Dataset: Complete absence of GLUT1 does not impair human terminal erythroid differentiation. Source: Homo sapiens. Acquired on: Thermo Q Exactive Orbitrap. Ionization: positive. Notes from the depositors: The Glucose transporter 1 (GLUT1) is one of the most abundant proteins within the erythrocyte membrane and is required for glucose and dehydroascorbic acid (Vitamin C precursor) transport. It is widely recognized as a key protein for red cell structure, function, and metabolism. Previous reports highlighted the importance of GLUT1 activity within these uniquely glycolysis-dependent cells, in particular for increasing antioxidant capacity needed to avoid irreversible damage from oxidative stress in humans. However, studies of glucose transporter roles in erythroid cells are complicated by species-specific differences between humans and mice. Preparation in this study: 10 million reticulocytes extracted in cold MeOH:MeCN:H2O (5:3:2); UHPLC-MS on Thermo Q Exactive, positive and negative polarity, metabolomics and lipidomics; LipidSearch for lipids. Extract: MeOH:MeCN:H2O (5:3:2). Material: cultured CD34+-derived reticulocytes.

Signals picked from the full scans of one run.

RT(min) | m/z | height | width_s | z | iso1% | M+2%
2.73 | 829.5528 | 7.3e3 | 6 | - | - | -
2.73 | 178.9905 | 1.9e4 | 34 | - | - | -
2.73 | 222.1123 | 1.4e4 | 42 | - | - | -
2.74 | 110.5220 | 2.1e4 | 3 | - | - | -
2.74 | 354.3360 | 9.2e3 | 3 | - | - | -
2.74 | 274.2736 | 7.1e3 | 14 | - | - | -
2.75 | 762.5033 | 1.3e5 | 14 | 1 | 43 | -
2.75 | 464.3131 | 2.7e4 | 6 | 1 | 32 | -
2.75 | 548.3336 | 8.9e3 | 3 | - | - | -
2.75 | 748.6144 | 7.7e3 | 6 | - | - | -
2.75 | 118.0654 | 7.5e3 | 11 | - | - | -
2.75 | 429.3725 | 7.4e3 | 5 | - | - | -
2.76 | 289.2732 | 1.1e4 | 14 | - | - | -
2.76 | 707.5958 | 7.6e3 | 19 | - | - | -
2.76 | 837.6105 | 7.2e3 | 20 | - | - | -
2.76 | 788.5543 | 6.8e3 | 13 | - | - | -
2.76 | 431.3512 | 6.4e3 | 3 | - | - | -
2.77 | 256.2631 | 2.5e5 | 2 | 1 | 19 | -
2.77 | 397.7240 | 1.0e4 | 16 | - | - | -
2.78 | 784.4860 | 2.3e4 | 16 | - | - | -
2.78 | 393.3469 | 1.2e4 | 5 | - | - | -
2.78 | 131.5335 | 1.1e4 | 44 | - | - | -
2.78 | 90.5076 | 1.0e4 | 41 | - | - | -
2.78 | 98.9847 | 7.0e3 | 16 | - | - | -
2.78 | 672.5243 | 6.4e3 | 3 | - | - | -
2.79 | 461.3229 | 2.1e4 | 3 | - | - | -
2.79 | 433.3398 | 1.0e4 | 5 | - | - | -
2.79 | 111.5220 | 7.8e3 | 5 | - | - | -
2.79 | 717.5891 | 6.9e3 | 5 | - | - | -
2.79 | 801.5832 | 6.4e3 | 4 | - | - | -
2.80 | 628.4985 | 1.5e4 | 6 | - | - | -
2.80 | 407.3519 | 1.2e4 | 3 | - | - | -
2.80 | 207.0173 | 7.6e3 | 8 | - | - | -
2.80 | 389.1112 | 7.2e3 | 10 | - | - | -
2.80 | 73.0292 | 6.4e3 | 7 | - | - | -
2.80 | 282.2788 | 9.7e4 | 3 | 1 | 22 | -
2.80 | 128.1071 | 6.1e3 | 6 | - | - | -
2.81 | 228.2320 | 4.4e4 | 3 | - | - | -
2.81 | 154.9901 | 4.4e4 | 45 | - | - | -
2.81 | 538.5186 | 3.9e4 | 8 | 1 | 36 | -
2.81 | 584.4724 | 3.7e4 | 4 | 1 | 32 | -
2.81 | 766.5722 | 3.7e4 | 25 | - | - | -
2.81 | 560.5007 | 2.9e4 | 7 | 1 | 36 | -
2.81 | 520.5082 | 1.7e4 | 8 | - | - | -
2.81 | 589.4280 | 1.6e4 | 3 | - | - | -
2.81 | 117.1389 | 7.8e3 | 23 | - | - | -
2.81 | 508.1880 | 7.7e3 | 6 | - | - | -
2.81 | 99.0142 | 7.1e3 | 16 | - | - | -
2.82 | 540.4463 | 5.3e4 | 5 | 1 | 29 | -
2.82 | 110.5221 | 2.1e4 | 8 | - | - | -
2.82 | 545.4015 | 1.9e4 | 5 | - | - | -
2.82 | 144.1018 | 8.4e3 | 14 | - | - | -
2.82 | 165.9909 | 7.6e3 | 5 | - | - | -
2.85 | 239.1487 | 7.5e3 | 2 | - | - | -
2.86 | 195.1226 | 2.3e4 | 4 | - | - | -
2.86 | 180.1242 | 9.3e3 | 3 | - | - | -
2.86 | 142.0974 | 7.9e3 | 9 | - | - | -
2.87 | 724.5263 | 2.3e5 | 18 | 1 | 41 | 11
2.87 | 369.2970 | 1.6e5 | 5 | 1 | 25 | -
2.87 | 408.3677 | 1.1e5 | 5 | 1 | 23 | -
2.87 | 413.3231 | 1.1e5 | 5 | 1 | 23 | -
2.87 | 788.5198 | 1.1e5 | 16 | 1 | 52 | -
2.87 | 520.3391 | 9.6e4 | 6 | 1 | 29 | -
2.87 | 496.4200 | 8.9e4 | 5 | 1 | 23 | -
2.87 | 452.3939 | 8.3e4 | 4 | 1 | 23 | -
2.87 | 795.6071 | 5.6e4 | 45 | - | - | -
2.87 | 746.5084 | 5.4e4 | 24 | - | - | -
2.87 | 392.3727 | 5.0e4 | 5 | 1 | 27 | -
2.87 | 501.3754 | 4.5e4 | 5 | 1 | 29 | -
2.87 | 151.0974 | 4.1e4 | 11 | - | - | -
2.87 | 113.9640 | 3.8e4 | 42 | - | - | -
2.87 | 436.3991 | 3.8e4 | 5 | 1 | 25 | -
2.87 | 391.3411 | 3.3e4 | 4 | 1 | 29 | -
2.87 | 347.3150 | 2.8e4 | 5 | - | - | -
2.87 | 131.1179 | 2.5e4 | 96 | - | - | -
2.87 | 542.3210 | 2.2e4 | 7 | 1 | 32 | -
2.87 | 810.5011 | 2.1e4 | 18 | 1 | 56 | -
2.87 | 817.5873 | 1.6e4 | 50 | - | - | -
2.87 | 524.4515 | 1.1e4 | 4 | - | - | -
2.87 | 97.0640 | 1.1e4 | 19 | - | - | -
2.87 | 739.5072 | 1.1e4 | 31 | - | - | -
2.87 | 512.4666 | 9.8e3 | 8 | - | - | -
2.87 | 115.0869 | 9.8e3 | 7 | - | - | -
2.87 | 90.0556 | 7.9e3 | 4 | - | - | -
2.87 | 68.9944 | 7.8e3 | 5 | - | - | -
2.87 | 100.5104 | 6.9e3 | 14 | - | - | -
2.87 | 137.0248 | 6.7e3 | 8 | - | - | -
2.87 | 168.1131 | 6.6e3 | 4 | - | - | -
2.87 | 172.1524 | 6.5e3 | 10 | - | - | -
2.87 | 257.1676 | 6.3e3 | 18 | - | - | -
2.87 | 797.5245 | 6.1e3 | 7 | - | - | -
2.87 | 146.1175 | 6.0e3 | 8 | - | - | -
2.87 | 766.5371 | 2.4e5 | 18 | 1 | 46 | -
2.87 | 457.3492 | 1.0e5 | 4 | 1 | 27 | -
2.87 | 742.5340 | 9.5e4 | 26 | - | - | -
2.87 | 364.3415 | 6.0e4 | 5 | 1 | 29 | -
2.87 | 325.2708 | 5.8e4 | 5 | 1 | 19 | -
2.87 | 163.9904 | 4.6e4 | 38 | - | - | -
2.87 | 792.5879 | 3.0e4 | 38 | 1 | 60 | -
2.87 | 354.3359 | 2.5e4 | 2 | - | - | -
2.87 | 376.3179 | 2.3e4 | 2 | - | - | -
2.87 | 348.3467 | 1.9e4 | 3 | - | - | -
2.87 | 480.4252 | 1.6e4 | 4 | - | - | -
2.87 | 622.4432 | 1.4e4 | 11 | - | - | -
2.87 | 107.0706 | 1.1e4 | 4 | - | - | -
2.87 | 100.0510 | 9.0e3 | 12 | - | - | -
2.87 | 130.5334 | 7.9e3 | 18 | - | - | -
2.87 | 150.0662 | 7.5e3 | 11 | - | - | -
2.87 | 770.5972 | 7.3e3 | 8 | - | - | -
2.87 | 628.1934 | 6.7e3 | 8 | - | - | -
2.87 | 113.0906 | 6.3e3 | 4 | - | - | -
2.87 | 385.2916 | 6.2e3 | 6 | - | - | -
2.87 | 435.3672 | 5.8e3 | 3 | - | - | -
2.87 | 229.1363 | 5.7e3 | 6 | - | - | -
2.88 | 192.1241 | 1.1e4 | 4 | - | - | -
2.88 | 468.3890 | 7.7e3 | 56 | - | - | -
2.89 | 716.5214 | 5.9e4 | 23 | 1 | 46 | -
2.89 | 89.5073 | 4.9e4 | 42 | - | - | -
2.89 | 642.2094 | 9.8e3 | 2 | - | - | -
2.91 | 377.3134 | 9.4e4 | 3 | 1 | 24 | -
2.91 | 355.3314 | 9.0e4 | 3 | 1 | 24 | -
2.91 | 270.2787 | 2.5e4 | 3 | - | - | -
2.91 | 400.3893 | 2.3e4 | 2 | - | - | -
2.91 | 206.0667 | 9.3e3 | 60 | - | - | -
2.92 | 110.5221 | 2.8e4 | 19 | - | - | -
2.92 | 473.3443 | 9.4e3 | 17 | - | - | -
2.92 | 111.5222 | 8.7e3 | 8 | - | - | -
2.92 | 165.9909 | 6.6e3 | 5 | - | - | -
2.92 | 118.0654 | 6.3e3 | 5 | - | - | -
2.92 | 110.0204 | 2.8e5 | 38 | - | - | -
2.92 | 117.1025 | 7.9e3 | 59 | - | - | -
2.92 | 619.3092 | 6.7e3 | 5 | - | - | -
2.93 | 228.1956 | 4.0e4 | 2 | - | - | -
2.93 | 408.3077 | 2.5e4 | 2 | - | - | -
2.93 | 226.1798 | 2.2e4 | 2 | - | - | -
2.93 | 244.1904 | 2.0e4 | 2 | - | - | -
2.93 | 431.3838 | 1.4e4 | 2 | - | - | -
2.93 | 73.0724 | 9.9e3 | 4 | - | - | -
2.93 | 193.1585 | 8.7e3 | 4 | - | - | -
2.93 | 153.0895 | 8.1e3 | 9 | - | - | -
2.93 | 106.0404 | 7.4e3 | 9 | - | - | -
2.93 | 70.0489 | 6.7e3 | 16 | - | - | -
2.94 | 608.3911 | 6.2e3 | 3 | - | - | -
2.95 | 862.6236 | 2.2e4 | 4 | 1 | 58 | -
2.95 | 884.6054 | 1.5e4 | 5 | 1 | 53 | -
2.95 | 138.9952 | 1.1e4 | 32 | - | - | -
2.95 | 208.1554 | 6.4e3 | 5 | - | - | -
2.95 | 137.0902 | 5.7e3 | 5 | - | - | -
2.96 | 383.3303 | 5.3e4 | 6 | 1 | 24 | -
2.96 | 716.4701 | 1.1e4 | 2 | - | - | -
2.96 | 242.2475 | 1.0e4 | 3 | - | - | -
2.96 | 126.0915 | 8.9e3 | 66 | - | - | -
2.96 | 77.9995 | 7.9e3 | 10 | - | - | -
2.96 | 512.4154 | 7.3e3 | 9 | - | - | -
2.96 | 190.0713 | 5.7e3 | 6 | - | - | -
2.97 | 804.5498 | 1.2e5 | 39 | 1 | 51 | -
2.97 | 743.5399 | 3.8e4 | 24 | - | - | -
2.97 | 816.5853 | 3.0e4 | 19 | - | - | -
2.97 | 116.1436 | 2.5e4 | 19 | - | - | -
2.97 | 429.3182 | 1.3e4 | 31 | - | - | -
2.97 | 701.4574 | 1.2e4 | 2 | - | - | -
2.97 | 218.1034 | 9.6e3 | 17 | - | - | -
2.97 | 147.0664 | 8.9e3 | 20 | - | - | -
2.97 | 791.5694 | 8.5e3 | 9 | - | - | -
2.97 | 174.0899 | 7.5e3 | 5 | - | - | -
2.97 | 188.0928 | 7.1e3 | 4 | - | - | -
2.97 | 828.5488 | 6.2e3 | 6 | - | - | -
2.98 | 123.0554 | 1.9e4 | 22 | - | - | -
2.98 | 687.4415 | 1.4e4 | 9 | - | - | -
2.98 | 812.5417 | 1.1e4 | 23 | - | - | -
2.98 | 101.0350 | 8.1e3 | 5 | - | - | -
2.98 | 176.1056 | 8.1e3 | 5 | - | - | -
2.98 | 381.3289 | 7.7e3 | 53 | - | - | -
2.98 | 139.0501 | 6.4e3 | 10 | - | - | -
2.98 | 105.0452 | 6.3e3 | 7 | - | - | -
2.98 | 133.0634 | 6.0e3 | 4 | - | - | -
2.99 | 391.3290 | 3.6e4 | 3 | - | - | -
2.99 | 82.0488 | 3.6e4 | 3 | - | - | -
2.99 | 115.0869 | 9.3e3 | 11 | - | - | -
2.99 | 129.0660 | 7.1e3 | 5 | - | - | -
2.99 | 79.0424 | 6.8e3 | 3 | - | - | -
2.99 | 98.0606 | 6.6e3 | 10 | - | - | -
2.99 | 168.1130 | 4.8e3 | 4 | - | - | -
2.99 | 98.5125 | 1.0e5 | 38 | - | - | -
2.99 | 82.0533 | 6.1e4 | 3 | - | - | -
2.99 | 820.5201 | 9.4e3 | 37 | - | - | -
2.99 | 747.5708 | 6.1e3 | 3 | - | - | -
2.99 | 193.1083 | 5.9e3 | 8 | - | - | -
3.00 | 205.0169 | 2.6e4 | 43 | - | - | -
3.01 | 685.4346 | 9.7e4 | 11 | 1 | 46 | -
3.01 | 328.3205 | 5.0e4 | 2 | - | - | -
3.01 | 664.4562 | 3.1e4 | 11 | 1 | 27 | -
3.01 | 747.5118 | 2.2e4 | 23 | - | - | -
3.01 | 200.9955 | 1.1e4 | 36 | - | - | -
3.01 | 628.0813 | 1.1e4 | 2 | - | - | -
3.01 | 128.9509 | 7.7e3 | 21 | - | - | -
3.01 | 482.3235 | 6.4e3 | 4 | - | - | -
3.01 | 130.0863 | 5.2e3 | 3 | - | - | -
3.02 | 750.5419 | 1.2e5 | 46 | - | - | -
3.02 | 680.4792 | 3.8e4 | 11 | - | - | -
3.02 | 580.3602 | 3.1e4 | 5 | 1 | 35 | -
3.02 | 748.5250 | 1.5e4 | 47 | 1 | 57 | -
3.02 | 406.3282 | 1.1e4 | 3 | - | - | -
3.02 | 602.3425 | 9.1e3 | 4 | - | - | -
3.02 | 171.0993 | 7.5e3 | 32 | - | - | -
3.02 | 508.1878 | 7.1e3 | 6 | - | - | -
3.03 | 182.9850 | 3.4e4 | 35 | - | - | -
3.03 | 141.9585 | 1.9e4 | 32 | - | - | -
3.03 | 284.2945 | 1.2e4 | 2 | - | - | -
3.03 | 384.3465 | 7.2e3 | 2 | - | - | -
3.04 | 663.4526 | 6.4e4 | 10 | - | - | -
3.04 | 409.3306 | 4.2e4 | 2 | - | - | -
3.04 | 431.3126 | 3.4e4 | 2 | - | - | -
3.04 | 395.3151 | 3.0e4 | 2 | - | - | -
3.04 | 242.2475 | 2.4e4 | 2 | - | - | -
3.04 | 109.0227 | 2.0e4 | 38 | - | - | -
3.04 | 417.2969 | 2.0e4 | 2 | - | - | -
3.04 | 131.9298 | 9.7e3 | 21 | - | - | -
3.04 | 862.5087 | 6.4e3 | 3 | - | - | -
3.04 | 833.6482 | 6.4e3 | 11 | - | - | -
3.04 | 304.2994 | 6.0e3 | 7 | - | - | -
3.04 | 229.1362 | 6.0e3 | 4 | - | - | -
3.04 | 872.5365 | 5.2e3 | 4 | - | - | -
3.05 | 708.5104 | 1.4e5 | 10 | 1 | 49 | 13
3.05 | 751.5450 | 5.6e4 | 39 | - | - | -
3.05 | 681.4822 | 1.9e4 | 11 | - | - | -
3.05 | 768.4899 | 8.9e3 | 22 | - | - | -
3.05 | 813.5140 | 8.6e3 | 8 | - | - | -
3.06 | 249.1847 | 1.4e4 | 3 | - | - | -
3.06 | 122.9642 | 1.1e4 | 38 | - | - | -
3.06 | 357.1466 | 8.6e3 | 5 | - | - | -
3.06 | 127.1060 | 8.4e3 | 10 | - | - | -
3.06 | 103.0870 | 8.1e3 | 10 | - | - | -
3.06 | 176.1057 | 7.6e3 | 3 | - | - | -
3.06 | 73.0768 | 6.2e3 | 4 | - | - | -
3.06 | 129.1023 | 6.0e3 | 5 | - | - | -
3.06 | 74.0483 | 5.7e3 | 4 | - | - | -
3.07 | 106.0404 | 8.2e3 | 4 | - | - | -
3.07 | 701.4088 | 8.1e3 | 5 | - | - | -
3.07 | 794.5034 | 7.6e3 | 9 | - | - | -
3.07 | 127.1231 | 7.1e3 | 5 | - | - | -
3.07 | 89.0716 | 6.7e3 | 3 | - | - | -
3.07 | 139.0501 | 6.4e3 | 3 | - | - | -
3.07 | 93.0453 | 6.4e3 | 4 | - | - | -
3.07 | 111.5222 | 6.4e3 | 10 | - | - | -
3.07 | 582.2071 | 6.3e3 | 14 | - | - | -
3.07 | 610.1838 | 6.1e3 | 3 | - | - | -
3.07 | 130.0976 | 5.0e3 | 4 | - | - | -
3.08 | 558.0945 | 4.2e4 | 6 | - | - | -
3.08 | 172.9562 | 2.0e4 | 37 | - | - | -
3.08 | 541.1586 | 1.3e4 | 7 | - | - | -
3.08 | 560.0917 | 1.1e4 | 6 | - | - | -
3.08 | 195.1227 | 6.9e3 | 10 | - | - | -
3.09 | 174.9533 | 7.0e3 | 21 | - | - | -
3.09 | 153.0895 | 7.0e3 | 5 | - | - | -
3.09 | 142.0610 | 5.9e3 | 3 | - | - | -
3.10 | 415.0358 | 1.0e4 | 5 | - | - | -
3.10 | 791.5706 | 6.2e3 | 10 | - | - | -
3.11 | 656.2250 | 1.4e5 | 3 | 1 | 56 | 38
3.11 | 223.0634 | 8.7e4 | 3 | - | - | -
3.11 | 557.0940 | 8.4e4 | 6 | - | - | -
3.11 | 541.1201 | 8.4e4 | 6 | 1 | 45 | 33
3.11 | 564.1959 | 6.2e4 | 6 | 1 | 49 | 34
3.11 | 559.0918 | 3.4e4 | 6 | - | - | -
3.11 | 355.0694 | 3.3e4 | 3 | - | - | -
3.11 | 322.0771 | 1.6e4 | 7 | - | - | -
3.11 | 248.0585 | 1.2e4 | 3 | - | - | -
3.11 | 184.9854 | 1.2e4 | 51 | - | - | -
3.11 | 224.0626 | 1.1e4 | 3 | - | - | -
3.11 | 159.9691 | 8.8e3 | 23 | - | - | -
3.11 | 99.0142 | 8.6e3 | 4 | - | - | -
3.11 | 503.1067 | 6.9e3 | 6 | - | - | -
3.11 | 512.4157 | 6.6e3 | 3 | - | - | -
3.12 | 633.1491 | 1.3e5 | 3 | 1 | 49 | 38
3.12 | 371.1007 | 9.0e4 | 3 | 1 | 26 | 17
3.12 | 281.0505 | 2.4e4 | 6 | - | - | -
3.12 | 445.1192 | 1.9e4 | 3 | - | - | -
3.12 | 649.1228 | 1.8e4 | 2 | - | - | -
3.12 | 519.1387 | 1.2e4 | 6 | - | - | -
3.12 | 164.1433 | 7.0e3 | 46 | - | - | -
3.12 | 299.0613 | 6.8e3 | 4 | - | - | -
3.12 | 274.2736 | 6.3e3 | 12 | - | - | -
3.12 | 174.1276 | 1.1e4 | 89 | - | - | -
3.12 | 279.1587 | 7.1e3 | 21 | - | - | -
3.12 | 797.5222 | 6.4e3 | 11 | - | - | -
3.13 | 971.5846 | 1.3e4 | 2 | - | - | -
3.13 | 401.3407 | 7.8e3 | 3 | - | - | -
3.13 | 137.0248 | 7.0e3 | 9 | - | - | -
3.13 | 144.1018 | 6.4e3 | 14 | - | - | -
3.14 | 270.2787 | 1.5e5 | 3 | 1 | 17 | -
3.14 | 546.3538 | 9.9e3 | 16 | - | - | -
3.14 | 132.1019 | 7.8e3 | 9 | - | - | -
3.15 | 369.3511 | 1.4e5 | 8 | - | - | -
3.15 | 441.3332 | 4.0e4 | 3 | 1 | 31 | -
3.15 | 419.3511 | 1.7e4 | 3 | - | - | -
3.15 | 814.5701 | 8.9e3 | 28 | - | - | -
3.15 | 555.1758 | 7.8e3 | 6 | - | - | -
3.15 | 702.2117 | 7.7e3 | 9 | - | - | -
3.15 | 831.5698 | 7.2e3 | 24 | - | - | -
3.15 | 668.5934 | 6.8e3 | 5 | - | - | -
3.15 | 371.3577 | 6.1e3 | 4 | - | - | -
3.15 | 424.3624 | 6.0e3 | 10 | - | - | -
3.16 | 840.5698 | 9.7e3 | 6 | - | - | -
3.16 | 794.5288 | 9.1e3 | 6 | - | - | -
3.16 | 170.1538 | 8.2e3 | 58 | - | - | -
3.16 | 257.1676 | 7.4e3 | 10 | - | - | -
3.16 | 819.6008 | 5.7e3 | 3 | - | - | -
3.16 | 466.4101 | 5.7e3 | 2 | - | - | -
3.17 | 298.3100 | 9.3e4 | 2 | - | - | -
3.17 | 112.1124 | 2.3e4 | 70 | - | - | -
3.17 | 301.1405 | 8.5e3 | 14 | - | - | -
3.17 | 737.5684 | 7.2e3 | 2 | - | - | -
3.17 | 603.5094 | 7.1e3 | 4 | - | - | -
3.17 | 641.4780 | 6.8e3 | 3 | - | - | -
3.17 | 717.6354 | 6.5e3 | 9 | - | - | -
3.17 | 473.3448 | 5.7e3 | 5 | - | - | -
3.18 | 370.3545 | 4.1e4 | 8 | - | - | -
3.18 | 381.2969 | 3.3e4 | 3 | - | - | -
3.18 | 79.0298 | 1.5e4 | 9 | - | - | -
3.18 | 114.0665 | 1.1e4 | 66 | - | - | -
3.18 | 267.1563 | 8.4e3 | 34 | - | - | -
3.18 | 142.1105 | 7.7e3 | 53 | - | - | -
3.18 | 76.0401 | 2.3e4 | 9 | - | - | -
3.18 | 84.0451 | 1.7e4 | 8 | - | - | -
3.18 | 114.0747 | 1.4e4 | 31 | - | - | -
3.18 | 586.5161 | 9.2e3 | 7 | - | - | -
3.18 | 142.0610 | 7.5e3 | 9 | - | - | -
3.18 | 193.1585 | 5.5e3 | 6 | - | - | -
3.19 | 422.3831 | 8.9e3 | 7 | - | - | -
3.19 | 559.1302 | 7.5e3 | 11 | - | - | -
3.19 | 564.5341 | 6.8e3 | 3 | - | - | -
3.19 | 118.0653 | 5.8e3 | 5 | - | - | -
3.20 | 385.3458 | 4.5e4 | 3 | 1 | 30 | -
3.20 | 367.3354 | 3.8e4 | 3 | - | - | -
3.20 | 403.3565 | 2.6e4 | 2 | - | - | -
3.20 | 383.3128 | 1.3e4 | 3 | - | - | -
3.20 | 487.3597 | 8.4e3 | 45 | - | - | -
3.20 | 243.1353 | 5.9e3 | 3 | - | - | -
3.21 | 130.0499 | 6.7e3 | 17 | - | - | -
3.22 | 72.0690 | 2.3e5 | 9 | 1 | 4 | -
3.22 | 111.0920 | 2.2e5 | 7 | 1 | 7 | 5
3.22 | 126.1027 | 1.8e5 | 7 | - | - | -
3.22 | 112.0872 | 1.7e5 | 7 | 1 | 6 | -
3.22 | 163.0977 | 1.7e5 | 17 | - | - | -
3.22 | 122.0715 | 1.6e5 | 7 | 1 | 8 | -
3.22 | 153.1134 | 8.2e4 | 7 | 1 | 11 | -
3.22 | 137.0821 | 6.8e4 | 7 | - | - | -
3.22 | 138.1025 | 5.8e4 | 7 | - | - | -
3.22 | 109.0764 | 5.8e4 | 17 | - | - | -
3.22 | 151.0978 | 5.6e4 | 7 | - | - | -
3.22 | 68.0504 | 4.4e4 | 17 | - | - | -
3.22 | 140.1181 | 4.1e4 | 7 | - | - | -
3.22 | 167.1290 | 3.6e4 | 7 | - | - | -
3.22 | 150.1025 | 3.6e4 | 7 | - | - | -
3.22 | 134.0712 | 3.2e4 | 7 | - | - | -
3.22 | 152.1181 | 3.2e4 | 8 | - | - | -
3.22 | 125.1074 | 2.8e4 | 7 | - | - | -
3.22 | 114.1028 | 2.5e4 | 8 | - | - | -
3.22 | 175.0979 | 2.5e4 | 7 | - | - | -
3.22 | 123.0918 | 2.5e4 | 43 | - | - | -
3.22 | 194.1399 | 2.2e4 | 8 | - | - | -
3.22 | 192.1241 | 1.9e4 | 17 | - | - | -
3.22 | 135.0665 | 1.9e4 | 7 | - | - | -
3.22 | 180.1242 | 1.7e4 | 7 | - | - | -
3.22 | 139.1229 | 1.6e4 | 8 | - | - | -
3.22 | 181.1446 | 1.6e4 | 10 | - | - | -
3.22 | 154.1337 | 1.5e4 | 10 | - | - | -
3.22 | 147.0664 | 1.3e4 | 5 | - | - | -
3.22 | 139.0977 | 1.2e4 | 10 | - | - | -
3.22 | 123.0667 | 1.2e4 | 16 | - | - | -
3.22 | 166.1338 | 1.2e4 | 14 | - | - | -
3.22 | 208.1554 | 1.0e4 | 21 | - | - | -
3.22 | 176.1056 | 9.9e3 | 10 | - | - | -
3.22 | 121.0762 | 9.9e3 | 16 | - | - | -
3.22 | 193.1447 | 9.1e3 | 7 | - | - | -
3.22 | 191.1287 | 8.7e3 | 9 | - | - | -
3.22 | 162.1025 | 5.6e3 | 4 | - | - | -
3.23 | 110.0716 | 1.1e5 | 7 | 1 | 6 | -
3.23 | 95.0609 | 8.1e4 | 16 | - | - | -
3.23 | 96.0562 | 5.8e4 | 16 | - | - | -
3.23 | 120.0558 | 5.4e4 | 15 | - | - | -
3.23 | 113.1076 | 5.3e4 | 23 | - | - | -
3.23 | 96.0687 | 3.9e4 | 10 | - | - | -
3.23 | 149.0821 | 3.2e4 | 18 | - | - | -
3.23 | 127.0867 | 1.9e4 | 20 | - | - | -
3.23 | 773.5253 | 1.9e4 | 48 | - | - | -
3.23 | 197.1031 | 1.8e4 | 7 | - | - | -
3.23 | 169.1446 | 1.7e4 | 8 | - | - | -
3.23 | 177.0770 | 1.6e4 | 8 | - | - | -
3.23 | 94.0531 | 1.5e4 | 24 | - | - | -
3.23 | 82.0658 | 1.3e4 | 6 | - | - | -
3.23 | 97.0640 | 1.3e4 | 8 | - | - | -
3.23 | 178.1085 | 1.2e4 | 15 | - | - | -
3.23 | 106.0404 | 1.0e4 | 22 | - | - | -
3.23 | 174.0899 | 9.9e3 | 20 | - | - | -
3.23 | 97.0401 | 9.2e3 | 35 | - | - | -
3.23 | 130.0975 | 9.0e3 | 11 | - | - | -
3.23 | 156.0767 | 8.8e3 | 10 | - | - | -
3.23 | 101.0350 | 8.7e3 | 11 | - | - | -
3.23 | 196.1555 | 8.5e3 | 8 | - | - | -
